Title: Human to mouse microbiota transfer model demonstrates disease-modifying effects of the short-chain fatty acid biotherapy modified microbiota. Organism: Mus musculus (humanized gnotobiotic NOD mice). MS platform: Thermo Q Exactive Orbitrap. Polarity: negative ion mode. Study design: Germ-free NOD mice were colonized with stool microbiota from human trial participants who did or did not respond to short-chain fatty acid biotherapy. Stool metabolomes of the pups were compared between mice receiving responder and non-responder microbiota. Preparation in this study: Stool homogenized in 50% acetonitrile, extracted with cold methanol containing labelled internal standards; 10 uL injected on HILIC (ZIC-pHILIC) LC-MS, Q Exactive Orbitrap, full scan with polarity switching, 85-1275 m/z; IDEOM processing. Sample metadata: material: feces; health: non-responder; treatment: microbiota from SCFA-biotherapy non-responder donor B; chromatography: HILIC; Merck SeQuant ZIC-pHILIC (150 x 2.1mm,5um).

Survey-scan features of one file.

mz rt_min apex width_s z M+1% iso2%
593.150 13.28 5.8e5 20 1 35 -
299.137 13.28 4.2e5 18 - - -
165.055 13.28 2.6e5 39 - - -
232.082 13.30 1.6e6 55 1 11 -
221.012 13.30 6.4e5 17 - - -
87.009 13.30 3.4e5 59 - - -
174.077 13.33 1.5e6 16 - - -
256.094 13.33 6.9e5 28 - - -
115.004 13.33 5.1e5 20 - - -
378.166 13.33 3.4e5 19 - - -
236.058 13.33 3.4e5 36 - - -
329.087 13.33 2.6e5 44 - - -
244.166 13.34 1.2e6 17 1 14 -
156.943 13.34 8.7e5 140 - - -
330.081 13.34 6.0e5 25 - - -
321.081 13.34 6.0e5 22 - - -
229.083 13.34 4.3e5 105 - - -
372.224 13.34 3.3e5 27 - - -
222.992 13.34 3.0e5 14 - - -
378.140 13.34 2.6e5 55 - - -
334.077 13.36 1.3e6 34 - - -
335.123 13.36 8.1e5 16 1 23 -
189.077 13.36 4.7e5 59 - - -
225.060 13.36 4.4e5 22 - - -
327.131 13.36 4.0e5 14 - - -
324.131 13.36 3.6e5 42 - - -
137.987 13.36 2.8e5 14 - - -
318.130 13.37 2.2e6 36 - - -
197.045 13.37 8.1e5 42 - - -
345.080 13.37 7.3e5 80 - - -
317.084 13.37 3.8e5 31 - - -
331.081 13.37 3.5e5 43 - - -
317.136 13.37 2.5e5 16 - - -
366.046 13.39 6.2e5 23 - - -
419.147 13.39 2.6e5 46 - - -
324.101 13.40 7.4e5 83 - - -
289.092 13.40 7.0e5 38 - - -
279.096 13.40 5.3e5 24 - - -
208.025 13.40 2.9e5 14 - - -
319.134 13.42 3.5e5 35 - - -
140.966 13.44 4.8e5 127 - - -
264.054 13.44 3.5e5 45 - - -
368.044 13.44 3.4e5 26 - - -
295.103 13.45 2.4e6 42 - - -
238.072 13.45 2.2e6 12 - - -
364.049 13.45 9.6e5 22 1 17 -
405.048 13.45 6.5e5 20 - - -
310.116 13.45 5.5e5 27 - - -
427.128 13.45 5.1e5 19 - - -
162.077 13.45 3.3e5 28 - - -
399.151 13.45 2.9e5 36 - - -
224.021 13.47 4.4e5 19 - - -
194.082 13.47 4.3e5 14 - - -
327.117 13.47 4.2e5 32 - - -
205.083 13.47 4.0e5 21 - - -
353.147 13.47 2.8e5 25 - - -
163.025 13.48 7.6e5 17 - - -
355.150 13.48 5.6e5 23 1 38 -
377.121 13.48 5.0e5 22 - - -
250.038 13.48 3.4e5 22 - - -
440.255 13.50 2.1e6 49 - - -
285.128 13.50 3.4e5 16 - - -
462.237 13.50 2.6e5 38 - - -
489.302 13.51 4.7e5 109 - - -
418.146 13.53 1.4e6 31 - - -
226.083 13.53 9.9e5 16 - - -
351.039 13.53 5.0e5 19 - - -
318.065 13.53 3.9e5 24 - - -
94.029 13.53 3.2e5 48 - - -
345.142 13.53 3.0e5 32 - - -
261.097 13.53 2.7e5 35 - - -
373.208 13.53 2.6e5 16 - - -
284.125 13.54 2.5e6 17 - - -
187.061 13.54 1.4e6 46 1 11 -
271.130 13.54 7.1e5 18 - - -
331.198 13.54 2.4e5 13 - - -
297.107 13.56 7.6e5 22 - - -
266.070 13.56 4.5e5 26 - - -
306.106 13.56 3.8e5 14 - - -
364.170 13.56 3.7e5 15 - - -
273.145 13.57 8.3e5 15 - - -
274.056 13.57 6.2e5 36 - - -
195.008 13.57 5.6e5 13 - - -
359.193 13.57 3.1e5 16 - - -
243.062 13.59 6.5e5 17 - - -
304.066 13.59 3.9e5 26 - - -
191.067 13.59 3.4e5 30 - - -
217.035 13.59 2.9e5 54 - - -
384.115 13.59 2.5e5 16 - - -
302.136 13.60 2.0e6 17 1 15 -
362.133 13.60 1.1e6 18 1 17 -
241.130 13.60 4.4e5 26 - - -
217.018 13.60 3.3e5 20 - - -
222.069 13.60 2.6e5 30 - - -
295.129 13.60 2.6e5 18 - - -
212.056 13.62 1.5e6 36 - - -
441.258 13.62 5.9e5 44 - - -
358.209 13.62 2.4e5 16 - - -
301.104 13.63 2.6e6 30 1 13 -
363.167 13.63 1.8e6 17 - - -
252.062 13.63 6.2e5 35 - - -
102.056 13.65 1.1e6 17 - - -
264.109 13.65 9.9e5 26 - - -
414.139 13.65 5.5e5 17 1 38 -
713.472 13.65 3.7e5 81 1 48 -
303.061 13.68 1.3e6 26 - - -
375.140 13.68 4.7e5 19 - - -
264.072 13.68 3.7e5 16 - - -
299.041 13.68 3.3e5 25 - - -
282.109 13.68 3.2e5 31 - - -
281.125 13.69 9.1e5 19 - - -
358.055 13.69 4.5e5 26 - - -
338.109 13.69 3.1e5 20 - - -
448.145 13.69 3.1e5 92 - - -
507.245 13.69 2.9e5 18 - - -
228.037 13.69 2.4e5 19 - - -
122.072 13.71 2.7e6 19 1 9 -
160.061 13.71 8.3e5 42 - - -
188.044 13.71 7.8e5 19 - - -
238.083 13.71 6.5e5 17 - - -
154.018 13.71 5.1e5 17 - - -
662.101 13.71 4.6e5 16 1 23 -
212.067 13.71 3.1e5 21 - - -
182.057 13.71 2.7e5 24 - - -
205.035 13.72 1.9e6 26 - - -
166.062 13.72 1.7e6 20 - - -
272.089 13.72 1.4e6 30 1 11 -
456.172 13.72 2.6e5 27 - - -
346.055 13.74 2.7e6 15 1 12 -
288.082 13.74 5.2e5 65 - - -
335.056 13.74 5.0e5 13 - - -
219.087 13.74 4.7e5 43 - - -
337.072 13.74 2.5e5 18 - - -
286.105 13.75 9.1e5 32 - - -
409.135 13.75 6.0e5 29 1 24 -
139.023 13.75 4.5e5 26 - - -
130.051 13.75 4.2e5 26 - - -
218.078 13.77 2.7e5 30 - - -
191.020 13.79 1.6e6 22 - - -
205.072 13.79 9.4e5 42 - - -
197.012 13.79 4.7e5 20 - - -
148.061 13.79 2.7e5 21 - - -
223.082 13.80 4.9e5 33 - - -
239.115 13.82 8.4e5 14 - - -
275.089 13.82 5.8e5 49 - - -
277.104 13.82 2.6e5 22 - - -
327.088 13.83 5.9e5 22 - - -
152.035 13.83 5.2e5 23 - - -
242.078 13.83 2.5e5 27 - - -
231.098 13.85 8.5e5 22 - - -
373.160 13.85 6.4e5 22 - - -
322.140 13.85 2.4e5 9 - - -
461.187 13.85 2.4e5 43 - - -
296.076 13.86 7.0e5 25 - - -
225.040 13.86 3.9e5 17 - - -
176.044 13.86 3.9e5 18 - - -
292.090 13.86 3.5e5 18 - - -
343.061 13.86 2.9e5 27 - - -
276.049 13.89 3.2e5 28 - - -
270.109 13.91 2.4e6 16 1 12 -
314.135 13.91 5.7e5 20 - - -
280.104 13.92 1.6e6 26 1 12 -
206.997 13.92 2.4e5 41 - - -
258.061 13.94 1.6e6 31 1 10 -
415.179 13.94 9.0e5 22 1 22 18
274.081 13.94 4.5e5 16 - - -
152.064 13.94 2.4e5 26 - - -
371.158 13.95 5.9e5 28 - - -
181.072 13.97 7.7e5 19 - - -
190.072 13.97 5.7e5 19 - - -
210.077 13.97 4.9e5 29 - - -
126.530 13.97 4.3e5 30 - - -
185.045 13.97 3.9e5 41 - - -
224.068 13.98 6.8e5 16 - - -
263.088 13.98 4.5e5 14 - - -
222.078 13.98 4.3e5 31 - - -
341.134 14.00 6.8e5 27 1 34 -
248.114 14.00 6.1e5 17 - - -
335.092 14.00 4.3e5 28 - - -
203.056 14.01 6.6e5 48 - - -
336.168 14.01 4.1e5 19 - - -
255.070 14.03 2.1e6 31 1 13 -
202.036 14.04 3.9e5 39 - - -
301.140 14.04 2.5e5 16 - - -
176.056 14.06 1.5e6 24 - - -
306.092 14.06 1.2e6 36 1 20 -
414.199 14.06 1.1e6 18 - - -
277.056 14.06 3.5e5 28 - - -
325.115 14.06 2.8e5 31 - - -
363.140 14.06 2.4e5 18 - - -
285.028 14.07 5.5e5 20 - - -
308.161 14.07 3.6e5 17 - - -
333.028 14.09 1.1e6 18 1 16 -
146.061 14.09 5.1e5 19 - - -
343.150 14.09 4.6e5 26 - - -
313.056 14.09 4.1e5 28 - - -
261.109 14.09 4.0e5 21 - - -
222.098 14.10 1.3e6 22 - - -
145.050 14.10 3.9e5 75 - - -
343.125 14.10 3.4e5 34 - - -
